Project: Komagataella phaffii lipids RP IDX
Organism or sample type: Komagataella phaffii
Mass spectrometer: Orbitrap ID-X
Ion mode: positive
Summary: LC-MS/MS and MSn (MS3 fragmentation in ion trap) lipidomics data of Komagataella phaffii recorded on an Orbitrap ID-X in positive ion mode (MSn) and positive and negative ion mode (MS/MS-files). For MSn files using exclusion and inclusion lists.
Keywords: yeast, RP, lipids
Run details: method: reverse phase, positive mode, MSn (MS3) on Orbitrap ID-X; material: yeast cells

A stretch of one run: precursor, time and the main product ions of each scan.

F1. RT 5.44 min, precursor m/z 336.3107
|| Product m/z || Abund ||
|| 151.1220 || 999 ||
|| 319.2380 || 324 ||
|| 89.1051 || 280 ||
|| 285.7641 || 180 ||
|| 244.8770 || 96 ||
|| 278.8740 || 80 ||
|| 80.9720 || 74 ||
|| 164.9090 || 73 ||
|| 103.0380 || 70 ||
|| 282.9060 || 67 ||
|| 254.2760 || 62 ||
|| 133.1730 || 50 ||

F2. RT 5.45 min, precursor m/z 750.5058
|| Product m/z || Abund ||
|| 682.5740 || 999 ||
|| 682.9581 || 730 ||
|| 478.8401 || 669 ||
|| 614.8860 || 574 ||
|| 683.3030 || 520 ||
|| 614.5560 || 491 ||
|| 732.3520 || 423 ||
|| 676.8940 || 388 ||
|| 689.9100 || 276 ||
|| 556.7560 || 229 ||
|| 658.5440 || 187 ||
|| 633.7720 || 179 ||
|| 437.1590 || 174 ||
|| 477.1710 || 164 ||

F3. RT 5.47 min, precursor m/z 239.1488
|| Product m/z || Abund ||
|| 89.0470 || 999 ||
|| 133.1181 || 681 ||
|| 131.0590 || 345 ||
|| 221.0891 || 338 ||
|| 175.9720 || 290 ||
|| 150.9150 || 250 ||
|| 165.1571 || 202 ||
|| 183.0410 || 198 ||
|| 115.0461 || 160 ||
|| 222.2550 || 153 ||
|| 104.9980 || 151 ||
|| 80.9720 || 137 ||
|| 139.0610 || 116 ||
|| 130.0220 || 113 ||

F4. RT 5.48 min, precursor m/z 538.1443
|| Product m/z || Abund ||
|| 223.0636 || 999 ||
|| 281.0513 || 257 ||
|| 299.0619 || 230 ||
|| 297.0821 || 90 ||
|| 147.1050 || 73 ||
|| 147.1119 || 56 ||
|| 147.1186 || 47 ||

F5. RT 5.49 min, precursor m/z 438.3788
|| Product m/z || Abund ||
|| 239.1570 || 999 ||
|| 132.9651 || 170 ||
|| 421.5040 || 124 ||
|| 288.9030 || 112 ||
|| 345.9180 || 108 ||
|| 177.1760 || 81 ||
|| 117.1370 || 81 ||
|| 227.2381 || 77 ||
|| 243.2401 || 73 ||
|| 377.8780 || 69 ||
|| 150.9690 || 63 ||
|| 250.8760 || 51 ||

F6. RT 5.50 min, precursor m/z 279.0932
|| Product m/z || Abund ||
|| 251.0271 || 999 ||
|| 223.1010 || 898 ||
|| 149.0240 || 833 ||
|| 201.1590 || 444 ||
|| 165.1340 || 280 ||
|| 204.9100 || 278 ||
|| 219.1050 || 187 ||
|| 218.7790 || 184 ||
|| 194.9841 || 180 ||
|| 56.9300 || 158 ||
|| 166.9900 || 152 ||
|| 233.0720 || 120 ||
|| 87.0060 || 118 ||
|| 205.2610 || 114 ||

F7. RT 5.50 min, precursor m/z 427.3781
|| Product m/z || Abund ||
|| 269.1090 || 999 ||
|| 291.9260 || 802 ||
|| 266.9070 || 736 ||
|| 332.2590 || 732 ||
|| 100.8550 || 616 ||
|| 227.0710 || 560 ||
|| 128.9900 || 501 ||
|| 203.0950 || 473 ||
|| 391.4190 || 376 ||
|| 84.9770 || 373 ||
|| 324.2310 || 367 ||
|| 244.9610 || 338 ||
|| 347.1700 || 261 ||
|| 315.1900 || 258 ||

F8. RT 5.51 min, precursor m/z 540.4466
|| Product m/z || Abund ||
|| 223.0831 || 999 ||
|| 225.0451 || 717 ||
|| 224.1730 || 473 ||
|| 298.8700 || 462 ||
|| 301.0570 || 352 ||
|| 299.8710 || 321 ||
|| 133.1361 || 270 ||
|| 327.1931 || 212 ||
|| 226.9810 || 149 ||
|| 88.9430 || 133 ||
|| 315.1300 || 106 ||
|| 226.1440 || 87 ||
|| 268.8911 || 85 ||
|| 280.8350 || 68 ||

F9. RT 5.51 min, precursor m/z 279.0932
|| Product m/z || Abund ||
|| 279.0928 || 999 ||
|| 219.0565 || 445 ||
|| 149.0232 || 308 ||
|| 223.0751 || 215 ||
|| 195.0805 || 205 ||
|| 163.0736 || 122 ||
|| 177.0694 || 111 ||
|| 92.0963 || 97 ||

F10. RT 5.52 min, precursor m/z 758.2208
|| Product m/z || Abund ||
|| 281.0730 || 999 ||
|| 503.0730 || 524 ||
|| 429.0721 || 397 ||
|| 341.0420 || 366 ||
|| 326.9480 || 174 ||
|| 415.1450 || 168 ||
|| 503.5140 || 154 ||
|| 264.9970 || 144 ||
|| 355.0510 || 140 ||
|| 414.8290 || 107 ||
|| 690.3660 || 97 ||
|| 248.9000 || 89 ||
|| 727.5540 || 88 ||
|| 741.3750 || 77 ||

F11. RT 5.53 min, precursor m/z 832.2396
|| Product m/z || Abund ||
|| 696.8420 || 999 ||
|| 356.1150 || 613 ||
|| 355.1080 || 452 ||
|| 764.6331 || 323 ||
|| 560.6970 || 290 ||
|| 504.0540 || 182 ||
|| 816.4490 || 168 ||
|| 281.0070 || 109 ||
|| 815.5740 || 108 ||
|| 628.9250 || 106 ||
|| 788.3980 || 106 ||
|| 430.0760 || 99 ||
|| 268.0810 || 92 ||
|| 765.1470 || 77 ||

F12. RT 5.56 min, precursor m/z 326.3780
|| Product m/z || Abund ||
|| 183.0650 || 999 ||
|| 186.2081 || 739 ||
|| 280.0600 || 358 ||
|| 309.0670 || 257 ||
|| 308.2470 || 203 ||
|| 251.0121 || 173 ||
|| 215.0371 || 172 ||
|| 281.0510 || 139 ||
|| 291.3000 || 110 ||
|| 257.8180 || 103 ||
|| 190.8820 || 99 ||
|| 179.1581 || 79 ||
|| 183.7820 || 70 ||
|| 290.8490 || 67 ||

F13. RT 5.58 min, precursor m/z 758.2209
|| Product m/z || Abund ||
|| 280.9741 || 999 ||
|| 503.1410 || 820 ||
|| 429.0930 || 493 ||
|| 340.9601 || 253 ||
|| 355.1241 || 177 ||
|| 415.0221 || 138 ||
|| 689.8130 || 114 ||
|| 498.8940 || 109 ||
|| 264.9690 || 103 ||
|| 249.0871 || 90 ||
|| 221.1650 || 70 ||
|| 341.8510 || 70 ||
|| 621.6250 || 69 ||
|| 282.0900 || 69 ||

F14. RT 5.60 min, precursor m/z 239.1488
|| Product m/z || Abund ||
|| 89.0741 || 999 ||
|| 133.0070 || 400 ||
|| 220.9931 || 124 ||
|| 163.1100 || 105 ||
|| 90.9790 || 54 ||
|| 153.0790 || 52 ||
|| 180.8220 || 49 ||
|| 157.0720 || 47 ||
|| 150.9820 || 45 ||
|| 207.2521 || 41 ||

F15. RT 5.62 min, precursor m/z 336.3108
|| Product m/z || Abund ||
|| 150.9940 || 999 ||
|| 89.0891 || 216 ||
|| 260.2680 || 125 ||
|| 117.0450 || 104 ||
|| 218.9810 || 91 ||
|| 84.9960 || 76 ||
|| 290.9990 || 74 ||
|| 244.2820 || 69 ||
|| 294.7730 || 50 ||
|| 168.9090 || 49 ||

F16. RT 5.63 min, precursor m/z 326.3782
|| Product m/z || Abund ||
|| 183.1310 || 999 ||
|| 284.8430 || 260 ||
|| 307.9280 || 244 ||
|| 121.0110 || 152 ||

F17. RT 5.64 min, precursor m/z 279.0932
|| Product m/z || Abund ||
|| 251.1690 || 999 ||
|| 219.0260 || 997 ||
|| 149.0361 || 865 ||
|| 167.0840 || 740 ||
|| 223.0600 || 418 ||
|| 91.1270 || 172 ||
|| 108.8940 || 146 ||
|| 164.8960 || 136 ||
|| 56.9780 || 131 ||
|| 194.9760 || 129 ||
|| 262.1550 || 116 ||
|| 220.1890 || 113 ||
|| 178.9060 || 112 ||
|| 123.1460 || 73 ||

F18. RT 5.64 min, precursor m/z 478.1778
|| Product m/z || Abund ||
|| 355.0720 || 999 ||
|| 370.9141 || 544 ||
|| 223.1401 || 486 ||
|| 371.2830 || 481 ||
|| 297.0390 || 400 ||
|| 284.8930 || 217 ||
|| 281.1790 || 182 ||
|| 298.9800 || 161 ||
|| 371.8651 || 159 ||
|| 221.0241 || 153 ||
|| 297.7521 || 72 ||
|| 302.0530 || 68 ||
|| 443.3040 || 61 ||
|| 366.2500 || 59 ||

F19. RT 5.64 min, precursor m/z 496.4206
|| Product m/z || Abund ||
|| 283.2180 || 999 ||
|| 133.1190 || 354 ||
|| 479.4301 || 216 ||
|| 89.0260 || 197 ||
|| 195.2460 || 119 ||
|| 177.2031 || 98 ||
|| 105.0710 || 70 ||
|| 156.9141 || 67 ||
|| 149.1910 || 60 ||
|| 102.9601 || 58 ||
|| 478.8130 || 55 ||
|| 209.0690 || 52 ||
|| 360.0650 || 50 ||
|| 271.1280 || 50 ||

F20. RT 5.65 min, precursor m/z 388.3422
|| Product m/z || Abund ||
|| 129.1000 || 999 ||
|| 147.0970 || 432 ||
|| 371.0620 || 386 ||
|| 111.0270 || 274 ||
|| 89.0740 || 192 ||
|| 133.1220 || 181 ||
|| 328.1370 || 102 ||
|| 176.9350 || 67 ||
|| 342.6510 || 64 ||
|| 252.7370 || 57 ||
|| 338.3610 || 53 ||
|| 99.9230 || 50 ||

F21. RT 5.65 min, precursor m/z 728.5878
|| Product m/z || Abund ||
|| 147.1186 || 999 ||
|| 728.5938 || 976 ||
|| 147.0980 || 711 ||
|| 147.1051 || 544 ||
|| 147.1112 || 470 ||
|| 711.5639 || 440 ||
|| 146.8353 || 334 ||
|| 90.9691 || 317 ||
|| 555.3444 || 291 ||
|| 82.0179 || 279 ||

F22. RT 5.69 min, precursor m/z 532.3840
|| Product m/z || Abund ||
|| 515.2661 || 999 ||
|| 403.4071 || 559 ||
|| 277.2501 || 441 ||
|| 328.7541 || 434 ||
|| 227.1511 || 354 ||
|| 209.1761 || 331 ||
|| 516.3480 || 300 ||
|| 464.7060 || 234 ||
|| 232.7910 || 228 ||
|| 454.0361 || 188 ||
|| 221.1000 || 171 ||
|| 132.9531 || 157 ||
|| 359.2190 || 127 ||
|| 165.1200 || 126 ||

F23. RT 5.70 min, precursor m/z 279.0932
|| Product m/z || Abund ||
|| 223.1440 || 999 ||
|| 250.9741 || 864 ||
|| 149.0500 || 747 ||
|| 200.9560 || 426 ||
|| 219.0161 || 345 ||
|| 87.0240 || 271 ||
|| 58.9730 || 263 ||
|| 90.9130 || 201 ||
|| 57.0160 || 143 ||
|| 219.8401 || 124 ||
|| 177.8431 || 119 ||
|| 221.1760 || 117 ||
|| 173.1400 || 116 ||
|| 166.8650 || 116 ||

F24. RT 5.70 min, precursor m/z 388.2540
|| Product m/z || Abund ||
|| 128.9900 || 999 ||
|| 371.3750 || 463 ||
|| 147.1190 || 313 ||
|| 111.1360 || 313 ||
|| 133.0270 || 237 ||
|| 259.1060 || 180 ||
|| 89.0981 || 124 ||
|| 176.9440 || 72 ||
|| 329.0040 || 62 ||
|| 305.0500 || 60 ||
|| 327.9890 || 59 ||
|| 370.4080 || 55 ||
|| 321.6560 || 47 ||
|| 202.9710 || 46 ||

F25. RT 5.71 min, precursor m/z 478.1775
|| Product m/z || Abund ||
|| 355.1040 || 999 ||
|| 371.0540 || 621 ||
|| 298.9710 || 372 ||
|| 223.0551 || 312 ||
|| 297.0161 || 250 ||
|| 281.0481 || 242 ||
|| 221.1490 || 118 ||
|| 285.1781 || 73 ||
|| 284.8501 || 64 ||
|| 72.9030 || 47 ||
|| 238.9831 || 44 ||

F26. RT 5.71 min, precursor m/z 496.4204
|| Product m/z || Abund ||
|| 283.1740 || 999 ||
|| 133.0390 || 268 ||
|| 479.4580 || 171 ||
|| 89.0770 || 114 ||
|| 264.9310 || 78 ||
|| 224.9390 || 69 ||
|| 360.7550 || 67 ||
|| 383.2050 || 65 ||
|| 429.2961 || 60 ||
|| 271.0600 || 59 ||
|| 242.9890 || 58 ||
|| 226.9060 || 56 ||
|| 284.0830 || 53 ||
|| 314.7470 || 51 ||

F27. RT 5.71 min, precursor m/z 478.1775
|| Product m/z || Abund ||
|| 371.1012 || 999 ||
|| 355.0699 || 473 ||
|| 297.0823 || 472 ||
|| 223.0633 || 180 ||
|| 299.0614 || 144 ||
|| 239.0946 || 123 ||
|| 221.0836 || 53 ||

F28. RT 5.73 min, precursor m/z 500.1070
|| Product m/z || Abund ||
|| 106.0080 || 999 ||
|| 227.0900 || 889 ||
|| 90.9440 || 756 ||
|| 105.0680 || 729 ||
|| 288.7790 || 694 ||
|| 159.0231 || 650 ||
|| 365.0620 || 586 ||
|| 375.6610 || 572 ||
|| 73.0740 || 502 ||
|| 435.4420 || 495 ||
|| 227.9460 || 480 ||
|| 190.8550 || 472 ||
|| 415.8070 || 301 ||
|| 325.2600 || 295 ||

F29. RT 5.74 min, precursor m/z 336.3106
|| Product m/z || Abund ||
|| 151.0370 || 999 ||
|| 89.1210 || 408 ||
|| 220.8310 || 122 ||
|| 275.9150 || 94 ||
|| 210.9490 || 84 ||
|| 91.0010 || 83 ||
|| 180.0930 || 80 ||
|| 60.0020 || 75 ||
|| 235.0940 || 54 ||

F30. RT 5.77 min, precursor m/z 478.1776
|| Product m/z || Abund ||
|| 355.1201 || 999 ||
|| 370.9640 || 500 ||
|| 281.0360 || 420 ||
|| 298.9940 || 367 ||
|| 297.0980 || 344 ||
|| 371.2900 || 322 ||
|| 223.1700 || 222 ||
|| 284.9510 || 189 ||
|| 221.0980 || 151 ||
|| 355.7050 || 76 ||
|| 371.7340 || 41 ||
|| 432.1420 || 41 ||
